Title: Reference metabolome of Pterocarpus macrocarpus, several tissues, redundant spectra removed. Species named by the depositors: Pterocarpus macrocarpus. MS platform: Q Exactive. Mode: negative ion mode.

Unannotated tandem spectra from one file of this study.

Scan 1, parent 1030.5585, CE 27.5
Top (over 70%): [116.9283]
High (30 to 70%): [293.2117 / 294.2146 / 493.9781 / 485.0446 / 321.9798 / 99.9259]

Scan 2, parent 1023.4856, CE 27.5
Top (over 70%): [96.9601]
Low (up to 10%): [79.9574 / 925.5167]

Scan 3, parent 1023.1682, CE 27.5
Top (over 70%): [311.0407 / 179.0349 / 149.0091 / 135.0453]
High (30 to 70%): [505.0986 / 300.0274]
Mid (10 to 30%): [271.0247 / 293.0302 / 301.0346 / 219.0297]

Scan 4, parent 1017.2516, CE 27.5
Top (over 70%): [275.0924]
Mid (10 to 30%): [231.1025 / 609.1458 / 407.0984 / 149.0091 / 187.0764 / 300.0275]
Low (up to 10%): [87.0088 / 213.0921 / 271.0248]

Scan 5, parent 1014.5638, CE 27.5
Top (over 70%): [244.6637 / 229.3335 / 426.6060 / 179.2196 / 583.1862 / 144.9239]

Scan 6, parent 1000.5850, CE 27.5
Top (over 70%): [173.9607 / 279.2345 / 93.9376 / 396.1815 / 276.2135]
